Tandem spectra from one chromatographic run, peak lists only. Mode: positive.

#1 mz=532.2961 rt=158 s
intense [above 30% of base peak]: [120.0889,119.0855]
moderate [5-30%]: [412.1797,411.1797,398.2087,397.2019,308.1205,307.1176,264.1333,263.1266,235.1483,134.0672,133.0656]
faint [below 5%]: [371.2451,261.1097,243.0996,237.1706,91.0549]

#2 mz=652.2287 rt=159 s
intense [above 30% of base peak]: [635.2899]
moderate [5-30%]: [637.2993,579.2350]
faint [below 5%]: [643.3187,635.3459,581.2100]

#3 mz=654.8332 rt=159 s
intense [above 30% of base peak]: [637.3029,581.2417]
moderate [5-30%]: [638.3102,582.2456,525.1793,393.0861,337.0239]
faint [below 5%]: [469.1169]

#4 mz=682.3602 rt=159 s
intense [above 30% of base peak]: [682.3609]
moderate [5-30%]: [637.3058,581.2420,525.1901,525.1707,337.0166]
faint [below 5%]: [660.3005,582.2314,526.1796,469.1089,393.0847,239.0486,147.1161]

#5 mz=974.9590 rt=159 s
intense [above 30% of base peak]: [974.9577,659.2856,637.3035]
moderate [5-30%]: [966.4337,654.3282,640.3145,639.3083,638.3045,581.2436]
faint [below 5%]: [656.3379,655.3359,582.2428]

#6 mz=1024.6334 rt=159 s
intense [above 30% of base peak]: [654.3291,637.3038]
moderate [5-30%]: [1024.6377,581.2409,371.3159]
faint [below 5%]: [994.4283,659.2815,388.3390]

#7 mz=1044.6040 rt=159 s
intense [above 30% of base peak]: [654.3314,637.3040]
moderate [5-30%]: [1044.6086,581.2418,408.3669,391.2827]
faint [below 5%]: [974.9301,391.3420]

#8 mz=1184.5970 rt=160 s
intense [above 30% of base peak]: [1184.5913,531.2739]
moderate [5-30%]: [637.3043,548.3008]
faint [below 5%]: [654.3267,411.1801,397.2012,119.0861]

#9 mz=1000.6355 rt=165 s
intense [above 30% of base peak]: [1000.6446,364.3402,347.3175,151.0968]
faint [below 5%]: [347.3466]

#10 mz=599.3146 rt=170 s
intense [above 30% of base peak]: [599.3182,531.2725]
moderate [5-30%]: [411.1753,397.2085,261.1159,133.0630,119.0872,69.0460]
faint [below 5%]: [414.8746,307.1115,243.1026,235.1445]

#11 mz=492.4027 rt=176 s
intense [above 30% of base peak]: [102.1283]
moderate [5-30%]: [492.4032,475.2923,419.2309,363.1698,307.1122,251.0436]
faint [below 5%]: [383.0384,325.2093]

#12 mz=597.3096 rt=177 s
intense [above 30% of base peak]: [597.3079]
moderate [5-30%]: [473.1449,455.1388,59.0635]
faint [below 5%]: [537.2969,537.2769,534.9534,474.9720,446.9910,355.2835,119.0855]

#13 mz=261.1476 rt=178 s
intense [above 30% of base peak]: [158.9954,98.9766]
moderate [5-30%]: [201.0448,201.0182,180.9773,178.0170,177.0043,160.0512,160.0028,159.0128,141.0032,140.0009,116.9848,99.9788]
faint [below 5%]: [177.0543,159.0308,140.0217,98.1068]

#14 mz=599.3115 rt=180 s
intense [above 30% of base peak]: [599.3181,531.2728]
moderate [5-30%]: [531.3110,456.1385,444.3250,413.2693,411.1825,397.2120,368.8330,263.1287,263.1172,133.0650,119.0845,69.0462]
faint [below 5%]: [386.9504,370.9394]

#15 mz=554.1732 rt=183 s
intense [above 30% of base peak]: [371.1009,355.0681]
moderate [5-30%]: [554.1794,537.1516,519.1359,445.1193,420.1876,419.1798,341.0170,297.0848,281.0498,266.9993,223.0636,207.0318,73.0488]
faint [below 5%]: [339.0432,285.0093,225.0450]

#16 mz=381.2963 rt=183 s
intense [above 30% of base peak]: [381.2978]
moderate [5-30%]: [339.9129,321.2236,260.9607,216.9371,172.9438]
faint [below 5%]: [320.9846,233.0017]

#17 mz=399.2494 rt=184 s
intense [above 30% of base peak]: [399.2473,338.9710,256.9648]
moderate [5-30%]: [356.9981,356.9700,339.0106,299.1645,274.9677,214.9538,199.0723]
faint [below 5%]: [240.9621,202.9876,109.1034,98.9761,57.0755]

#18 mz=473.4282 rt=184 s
intense [above 30% of base peak]: [473.4333,414.2683,413.2663,88.1113,59.0620]
moderate [5-30%]: [281.0155,88.1215]
faint [below 5%]: [301.1420,102.1235,83.0586]

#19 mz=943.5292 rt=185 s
intense [above 30% of base peak]: [943.5322,553.2578,413.2669]

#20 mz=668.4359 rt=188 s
intense [above 30% of base peak]: [668.4295,608.5106]
moderate [5-30%]: [626.5099,606.4093,582.2759,564.2681,342.2412,341.2336,327.2230,324.2263,323.2264,309.2002,59.0606]
faint [below 5%]: [571.4705,310.2107,278.2366,59.0662]

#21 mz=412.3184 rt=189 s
intense [above 30% of base peak]: [412.3158,352.3146,330.2447,275.2567]
moderate [5-30%]: [395.2878,329.2387,324.2563,275.2736,107.0758,107.0662,85.1099]
faint [below 5%]: [270.2664,110.9926,89.0642]

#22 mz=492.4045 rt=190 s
intense [above 30% of base peak]: [475.2926,419.2318,363.1708,307.1094,102.1287]
moderate [5-30%]: [492.4063,475.1880,411.0933,397.0842,367.2737,251.0457]
faint [below 5%]: [399.0554,383.0280,381.0529,369.0095,331.2148,325.2138]

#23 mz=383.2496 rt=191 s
intense [above 30% of base peak]: [341.2356,323.2241]
moderate [5-30%]: [383.2527]
faint [below 5%]: [359.2474,324.2267]

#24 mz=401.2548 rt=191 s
intense [above 30% of base peak]: [383.2859,383.2417,343.1900,341.2357,323.2224]
moderate [5-30%]: [383.2556,215.0404,149.0279,59.0706]

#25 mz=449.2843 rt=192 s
intense [above 30% of base peak]: [367.2823,59.0631]
moderate [5-30%]: [449.2846,407.2602,389.2652,315.2224,104.9933]
faint [below 5%]: [315.2126,307.2576]

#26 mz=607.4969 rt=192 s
intense [above 30% of base peak]: [607.4925,341.2364,323.2272]
moderate [5-30%]: [359.2444]
faint [below 5%]: [217.1088]

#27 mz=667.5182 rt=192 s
intense [above 30% of base peak]: [667.5150,607.4937,323.2266]
moderate [5-30%]: [383.2479,341.2383,327.2216,309.2102]
faint [below 5%]: [649.5106,626.0900,625.5156,401.2748,401.2608,359.2565,359.2430,324.2267]

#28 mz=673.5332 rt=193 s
intense [above 30% of base peak]: [673.5369,329.2429]
moderate [5-30%]: [367.2806]
faint [below 5%]: [613.4938,389.2671]

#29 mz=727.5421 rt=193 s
intense [above 30% of base peak]: [667.5146]
moderate [5-30%]: [727.5380,607.4954,443.2657,383.2510,341.2341,323.2263,309.2102]
faint [below 5%]: [685.5221,625.5131,327.2205]

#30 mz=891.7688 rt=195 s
intense [above 30% of base peak]: [891.7666,607.5004,323.2262]
moderate [5-30%]: [805.4684,787.4879,625.5155,341.2348]
faint [below 5%]: [874.4623,829.4627,805.5078,787.5044,771.4808,643.5225,547.3655,367.2843,359.2491]

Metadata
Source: Homo sapiens
Method: positive mode
Material: vitreous body
Clinical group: epiretinal membrane
Data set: Metabolomics Workbench ST000699 - GNPS - Human vitreous amino acid & lipid analysis
